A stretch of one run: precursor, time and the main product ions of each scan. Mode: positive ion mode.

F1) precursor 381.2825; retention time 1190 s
179.1085:10 206.1182:12 225.1521:9 234.1118:20 235.1207:11 279.1740:14 291.1685:60 336.2303:83 379.2550:9 381.2872:100

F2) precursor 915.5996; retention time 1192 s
299.2581:10 300.2615:7 327.2929:7 328.2901:7 551.5076:6 552.5059:8 553.5156:6 645.3502:7 646.3563:3 915.5992:100

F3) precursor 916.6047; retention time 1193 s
299.2569:8 300.2626:8 301.2665:4 326.0599:4 552.5049:3 553.5052:5 645.3468:16 646.3589:5 673.3746:7 916.6027:100

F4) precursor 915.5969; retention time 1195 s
299.2588:10 300.2611:8 301.2660:3 327.2905:8 328.2914:5 551.5062:4 552.5073:8 553.5085:4 645.3420:8 915.6009:100

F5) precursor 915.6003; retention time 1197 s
299.2560:9 300.2610:6 327.2892:8 328.2904:8 551.5059:4 552.5047:7 553.5089:4 645.3462:7 646.3438:3 915.5987:100

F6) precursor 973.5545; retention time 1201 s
140.0677:3 474.0409:2 594.9926:2 645.3435:4 915.6049:100 915.7405:2 916.6038:62 917.6101:15 918.6068:2 971.3895:2

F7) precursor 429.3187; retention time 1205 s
158.9566:4 257.1889:4 282.7109:4 286.9919:3 298.1635:4 299.1695:4 369.1766:4 382.1880:3 427.3031:17 429.3179:100

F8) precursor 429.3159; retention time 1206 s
109.1014:4 116.9883:4 158.9641:12 226.9509:10 233.0365:7 298.1646:10 371.1532:5 382.2338:7 427.3081:24 429.3189:100

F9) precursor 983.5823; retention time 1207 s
158.9629:4 170.9986:4 415.0244:4 645.3458:4 654.1737:4 915.6001:100 916.6022:61 917.6136:18 918.5966:6 919.6249:4

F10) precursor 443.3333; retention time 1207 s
184.9812:5 214.1095:5 236.0410:4 251.0300:5 252.0318:5 270.9378:5 353.1118:4 387.1945:4 441.3188:12 443.3350:100

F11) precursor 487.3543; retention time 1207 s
158.9686:10 173.1120:6 177.0123:7 216.9191:9 273.1902:6 285.2225:6 306.1824:6 444.3419:12 485.3551:15 487.3609:100

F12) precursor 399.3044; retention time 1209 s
204.9839:5 214.0254:6 236.9782:5 248.9890:5 256.1545:6 291.1698:16 336.2292:7 337.2336:9 397.3229:8 399.3070:100

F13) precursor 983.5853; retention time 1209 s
226.9580:5 488.8625:4 645.3408:10 646.3353:4 915.6022:100 916.6089:70 917.6036:16 918.6116:6 926.7947:4 937.5714:4

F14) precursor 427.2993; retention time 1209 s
128.1059:7 151.1513:7 158.9627:7 225.1459:8 298.1564:13 309.2871:7 360.9813:7 382.2385:10 425.2814:9 427.3046:100

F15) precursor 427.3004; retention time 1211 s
107.0868:8 158.9666:17 163.0819:5 226.9469:14 244.8732:6 246.9605:6 253.1557:6 289.1151:6 297.0648:6 427.3046:100

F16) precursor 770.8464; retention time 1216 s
158.9636:10 226.9507:100 227.9550:8 228.9562:2 284.9070:3 294.9357:2 362.9233:18 430.9131:14 431.9142:2 556.8556:3

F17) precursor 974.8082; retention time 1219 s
158.9641:12 226.9504:100 294.9370:10 362.9250:50 430.9131:75 498.9007:18 566.8894:17 634.8728:10 702.8596:8 915.6041:16

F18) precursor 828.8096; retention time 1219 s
158.9594:14 216.9196:50 226.9498:100 352.8968:49 362.9207:22 420.8805:34 422.8776:10 430.9124:17 488.8664:15 556.8562:17

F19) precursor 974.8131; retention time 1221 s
158.9632:7 226.9514:100 294.9383:19 362.9251:79 430.9121:66 498.9048:30 566.8886:23 634.8785:16 702.8749:8 915.6047:10

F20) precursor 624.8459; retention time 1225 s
158.9641:6 216.9224:4 226.9527:9 393.9718:2 477.9911:5 540.0054:10 541.0082:2 558.0154:4 622.0300:100 623.0336:18

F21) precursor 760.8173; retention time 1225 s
158.9605:17 216.9227:35 218.9161:26 226.9513:100 352.8969:45 354.8969:15 362.9246:14 420.8876:15 422.8856:14 430.9043:9

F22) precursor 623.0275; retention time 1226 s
216.9256:20 226.9525:28 393.9716:18 415.9735:16 455.9897:19 475.9869:18 477.9938:24 540.0082:78 558.0173:23 623.0345:100

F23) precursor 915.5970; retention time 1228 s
226.9525:5 299.2553:3 326.0705:2 327.2885:2 328.2928:2 552.4992:2 645.3412:7 646.3378:2 673.3770:3 915.5992:100

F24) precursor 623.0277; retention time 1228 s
216.9213:14 226.9496:15 351.9587:16 393.9697:16 455.9876:21 475.9971:14 477.9877:32 540.0043:92 558.0183:24 623.0352:100

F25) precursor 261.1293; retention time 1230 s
123.0790:7 136.0784:13 165.0797:9 175.0797:7 184.1069:7 217.1030:6 222.1086:11 235.1436:9 252.1228:7 261.1273:100

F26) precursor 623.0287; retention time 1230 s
393.9711:15 413.9725:13 415.9760:15 455.9828:15 475.9920:11 477.9903:33 540.0044:83 541.0098:11 558.0166:29 623.0309:100

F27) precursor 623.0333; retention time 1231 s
331.9552:13 393.9748:24 413.9786:13 455.9933:14 476.0003:16 477.9910:30 540.0083:85 541.0104:13 558.0231:23 623.0368:100

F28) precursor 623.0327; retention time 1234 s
331.9541:12 393.9699:18 413.9762:15 415.9716:14 455.9849:22 475.9920:20 477.9872:33 540.0056:87 558.0144:26 623.0324:100

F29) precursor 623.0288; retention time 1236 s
331.9561:12 393.9689:17 413.9742:13 415.9761:14 455.9853:20 475.9961:22 477.9904:36 540.0064:94 558.0166:32 623.0329:100

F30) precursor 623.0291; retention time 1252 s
331.9547:10 393.9702:19 413.9758:10 415.9719:13 455.9892:17 475.9934:19 477.9897:34 540.0054:81 558.0189:30 623.0319:100

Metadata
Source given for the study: Colostethus panamansis
Mass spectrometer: maXis
Extract: ethyl acetate
Medium: R2A broth
Setting: ventral skin
Project: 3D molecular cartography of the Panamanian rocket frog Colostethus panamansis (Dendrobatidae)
